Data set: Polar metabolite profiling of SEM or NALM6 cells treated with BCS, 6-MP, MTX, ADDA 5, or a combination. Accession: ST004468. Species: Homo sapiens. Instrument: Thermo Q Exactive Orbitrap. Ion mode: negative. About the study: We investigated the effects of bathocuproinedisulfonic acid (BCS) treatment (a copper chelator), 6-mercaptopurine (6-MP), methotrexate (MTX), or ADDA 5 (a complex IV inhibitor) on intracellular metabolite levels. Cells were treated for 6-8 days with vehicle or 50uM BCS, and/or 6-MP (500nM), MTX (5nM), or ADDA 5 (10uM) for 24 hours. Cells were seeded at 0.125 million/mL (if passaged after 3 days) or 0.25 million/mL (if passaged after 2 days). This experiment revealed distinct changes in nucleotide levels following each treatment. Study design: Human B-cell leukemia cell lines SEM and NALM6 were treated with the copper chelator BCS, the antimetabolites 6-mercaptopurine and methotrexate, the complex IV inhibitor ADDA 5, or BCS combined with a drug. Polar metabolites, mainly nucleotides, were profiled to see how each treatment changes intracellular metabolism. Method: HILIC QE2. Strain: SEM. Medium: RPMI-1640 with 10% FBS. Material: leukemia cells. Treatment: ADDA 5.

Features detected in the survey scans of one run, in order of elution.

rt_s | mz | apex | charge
347 | 396.174 | 6.5e5 | -
347 | 286.971 | 5.5e5 | -
347 | 272.002 | 6.5e5 | -
348 | 261.211 | 3.3e6 | -
348 | 263.972 | 4.8e5 | -
350 | 258.008 | 1.7e6 | -
350 | 227.000 | 5.1e5 | -
350 | 475.001 | 4.6e5 | -
351 | 226.010 | 3.4e6 | -
351 | 395.177 | 2.9e6 | -
351 | 258.998 | 2.3e6 | -
351 | 225.998 | 2.2e6 | -
351 | 243.985 | 1.9e6 | -
351 | 262.982 | 1.9e6 | -
351 | 229.016 | 1.9e6 | -
351 | 228.997 | 1.5e6 | -
351 | 277.944 | 1.4e6 | -
351 | 235.978 | 1.3e6 | -
351 | 247.977 | 1.2e6 | -
351 | 242.005 | 1.2e6 | -
351 | 257.935 | 1.1e6 | -
351 | 381.981 | 1.1e6 | -
351 | 257.947 | 9.1e5 | -
351 | 279.986 | 7.3e5 | -
351 | 364.062 | 4.7e5 | -
351 | 350.008 | 4.5e5 | -
351 | 396.926 | 4.2e5 | -
354 | 245.972 | 3.3e6 | -
354 | 258.095 | 3.2e6 | -
354 | 492.932 | 2.4e6 | -
354 | 258.004 | 1.9e6 | -
354 | 259.973 | 1.9e6 | -
354 | 306.843 | 1.5e6 | -
354 | 246.985 | 1.3e6 | -
354 | 257.955 | 1.1e6 | -
354 | 309.993 | 6.5e5 | -
354 | 288.974 | 6.3e5 | -
354 | 230.003 | 5.3e5 | -
354 | 310.985 | 4.5e5 | -
354 | 231.966 | 4.3e5 | -
354 | 336.019 | 3.8e5 | -
357 | 269.039 | 3.4e6 | 1
357 | 398.955 | 3.1e6 | -
357 | 277.996 | 3.1e6 | 1
357 | 321.985 | 2.9e6 | 1
357 | 395.945 | 2.3e6 | -
357 | 413.085 | 2.2e6 | 1
357 | 395.939 | 2.0e6 | -
357 | 245.016 | 1.9e6 | -
357 | 436.045 | 1.7e6 | 1
357 | 367.007 | 1.5e6 | -
357 | 382.967 | 1.3e6 | -
357 | 593.982 | 1.1e6 | -
357 | 396.934 | 1.1e6 | -
357 | 339.083 | 9.1e5 | -
357 | 345.001 | 5.9e5 | -
357 | 350.009 | 5.6e5 | -
357 | 306.020 | 4.1e5 | -
357 | 307.014 | 3.3e5 | -
357 | 263.991 | 2.7e5 | -
357 | 259.046 | 2.6e5 | -
357 | 262.998 | 2.5e5 | -
357 | 380.986 | 1.8e6 | -
357 | 291.974 | 5.0e5 | -
359 | 109.042 | 1.4e6 | -
360 | 245.972 | 3.3e6 | 1
360 | 492.933 | 2.8e6 | 1
360 | 625.951 | 2.6e6 | 1
360 | 277.944 | 2.5e6 | -
360 | 641.946 | 2.2e6 | 1
360 | 410.960 | 2.1e6 | -
360 | 262.984 | 8.4e5 | -
360 | 244.007 | 6.5e5 | -
360 | 461.983 | 5.1e5 | -
360 | 365.975 | 5.0e5 | -
360 | 426.956 | 4.9e5 | -
360 | 279.986 | 4.6e5 | -
360 | 372.958 | 4.3e5 | -
360 | 290.991 | 4.2e5 | -
360 | 291.008 | 3.5e5 | -
360 | 352.981 | 2.2e5 | -
362 | 183.988 | 6.0e5 | -
363 | 258.978 | 3.6e6 | -
363 | 227.005 | 3.5e6 | -
363 | 245.972 | 2.8e6 | -
363 | 124.995 | 2.4e6 | -
363 | 201.993 | 2.3e6 | -
363 | 217.987 | 2.3e6 | -
363 | 228.979 | 2.1e6 | -
363 | 212.985 | 2.1e6 | -
363 | 216.979 | 2.0e6 | -
363 | 274.000 | 2.0e6 | -
363 | 277.944 | 2.0e6 | -
363 | 230.982 | 1.8e6 | -
363 | 168.985 | 1.8e6 | -
363 | 244.974 | 1.8e6 | -
363 | 135.988 | 1.7e6 | -
363 | 172.024 | 1.7e6 | -
363 | 175.011 | 1.6e6 | -
363 | 171.016 | 1.6e6 | -
